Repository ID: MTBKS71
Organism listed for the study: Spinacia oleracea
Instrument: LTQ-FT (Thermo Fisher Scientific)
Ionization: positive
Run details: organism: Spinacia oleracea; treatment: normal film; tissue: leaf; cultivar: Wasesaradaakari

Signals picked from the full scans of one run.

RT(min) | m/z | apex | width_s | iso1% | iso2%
44.07 | 1105.690 | 1.1e4 | 24 | - | -
44.07 | 921.415 | 1.0e4 | 20 | - | -
44.07 | 394.897 | 1.0e4 | 39 | - | -
44.07 | 502.598 | 1.0e4 | 24 | - | -
44.07 | 460.716 | 9.4e3 | 22 | - | -
44.19 | 614.273 | 1.7e4 | 30 | - | -
44.19 | 541.617 | 1.0e4 | 61 | - | -
44.22 | 552.848 | 1.5e4 | 44 | - | -
44.28 | 394.893 | 1.2e4 | 19 | - | -
44.28 | 502.590 | 1.1e4 | 20 | - | -
44.28 | 460.710 | 1.1e4 | 35 | - | -
44.28 | 1105.672 | 1.0e4 | 21 | - | -
44.28 | 425.271 | 9.7e3 | 35 | - | -
44.31 | 541.282 | 2.3e4 | 11 | - | -
44.34 | 921.401 | 1.1e4 | 40 | - | -
44.37 | 691.058 | 1.8e4 | 32 | - | -
44.44 | 716.560 | 2.9e4 | 77 | - | -
44.44 | 614.252 | 1.1e4 | 12 | - | -
44.44 | 691.032 | 1.1e4 | 12 | - | -
44.44 | 552.830 | 1.1e4 | 13 | - | -
44.44 | 1390.848 | 9.5e3 | 77 | - | -
44.44 | 425.257 | 8.7e3 | 10 | - | -
44.47 | 308.001 | 2.1e4 | 26 | - | -
44.47 | 381.036 | 1.2e4 | 179 | - | -
44.47 | 502.592 | 1.1e4 | 12 | - | -
44.47 | 311.995 | 9.3e3 | 23 | - | -
44.50 | 394.906 | 8.8e3 | 17 | - | -
44.54 | 425.280 | 1.1e4 | 34 | - | -
44.54 | 460.719 | 1.0e4 | 36 | - | -
44.57 | 468.309 | 1.3e4 | 19 | 35 | -
44.57 | 812.419 | 1.1e4 | 34 | - | -
44.60 | 541.282 | 2.6e4 | 84 | - | -
44.66 | 614.293 | 1.3e4 | 16 | - | -
44.70 | 1105.698 | 1.0e4 | 58 | - | -
44.73 | 691.052 | 1.8e4 | 21 | - | -
44.73 | 789.769 | 1.3e4 | 23 | - | -
44.73 | 394.894 | 1.2e4 | 6 | - | -
44.73 | 502.588 | 1.2e4 | 19 | - | -
44.73 | 460.706 | 1.0e4 | 12 | - | -
44.73 | 425.269 | 1.0e4 | 14 | - | -
44.79 | 551.353 | 1.4e4 | 49 | - | -
44.79 | 696.543 | 9.7e3 | 62 | - | -
44.82 | 614.295 | 1.9e4 | 46 | - | -
44.82 | 552.871 | 1.6e4 | 9 | - | -
44.82 | 789.800 | 1.6e4 | 43 | - | -
44.82 | 1105.720 | 1.3e4 | 15 | - | -
44.82 | 502.610 | 1.3e4 | 20 | - | -
44.82 | 394.910 | 1.2e4 | 9 | - | -
44.82 | 1382.131 | 1.2e4 | 11 | - | -
44.82 | 425.287 | 1.1e4 | 26 | - | -
44.82 | 460.728 | 1.1e4 | 11 | - | -
44.82 | 368.582 | 9.4e3 | 24 | - | -
44.85 | 691.094 | 1.7e4 | 20 | - | -
44.85 | 789.818 | 1.5e4 | 22 | - | -
44.85 | 552.877 | 1.4e4 | 20 | - | -
44.85 | 394.914 | 1.1e4 | 11 | - | -
44.85 | 541.616 | 9.1e3 | 15 | - | -
44.89 | 683.423 | 1.1e4 | 11 | - | -
44.89 | 1322.831 | 8.9e3 | 57 | - | -
44.95 | 691.070 | 2.0e4 | 34 | - | -
44.95 | 921.423 | 1.2e4 | 56 | - | -
44.95 | 502.601 | 1.1e4 | 55 | - | -
44.98 | 460.733 | 1.0e4 | 17 | - | -
44.98 | 425.293 | 9.8e3 | 19 | - | -
44.98 | 921.449 | 9.2e3 | 32 | - | -
44.98 | 394.917 | 9.2e3 | 13 | - | -
45.01 | 394.907 | 1.2e4 | 9 | - | -
45.04 | 747.507 | 1.4e4 | 41 | - | -
45.04 | 551.353 | 1.3e4 | 46 | - | -
45.10 | 638.441 | 2.4e4 | 26 | 40 | -
45.10 | 425.272 | 8.8e3 | 26 | - | -
45.13 | 350.117 | 2.4e4 | 34 | - | -
45.13 | 308.001 | 2.2e4 | 13 | - | -
45.13 | 764.533 | 1.2e4 | 45 | - | -
45.13 | 546.320 | 8.7e3 | 13 | - | -
45.16 | 729.495 | 1.3e4 | 45 | - | -
45.16 | 394.902 | 9.3e3 | 30 | - | -
45.19 | 425.278 | 8.7e3 | 30 | - | -
45.19 | 921.402 | 8.6e3 | 13 | - | -
45.22 | 691.061 | 1.5e4 | 19 | - | -
45.22 | 789.780 | 1.3e4 | 19 | - | -
45.22 | 552.848 | 1.1e4 | 20 | - | -
45.25 | 811.920 | 2.7e4 | 206 | - | -
45.29 | 614.283 | 1.6e4 | 13 | - | -
45.29 | 552.858 | 1.3e4 | 24 | - | -
45.41 | 350.117 | 2.1e4 | 59 | - | -
45.50 | 308.001 | 2.4e4 | 22 | - | -
45.50 | 812.419 | 8.7e3 | 15 | - | -
45.60 | 691.092 | 2.1e4 | 24 | - | -
45.60 | 789.818 | 1.6e4 | 26 | - | -
45.60 | 394.915 | 1.1e4 | 22 | - | -
45.63 | 394.918 | 1.3e4 | 25 | - | -
45.63 | 425.297 | 1.2e4 | 39 | - | -
45.63 | 921.446 | 1.2e4 | 26 | - | -
45.63 | 460.738 | 1.1e4 | 11 | - | -
45.63 | 368.591 | 8.8e3 | 31 | - | -
45.66 | 614.290 | 2.1e4 | 7 | - | -
45.66 | 394.906 | 1.3e4 | 37 | - | -
45.72 | 506.325 | 2.1e4 | 13 | 25 | -
45.72 | 614.304 | 1.9e4 | 26 | - | -
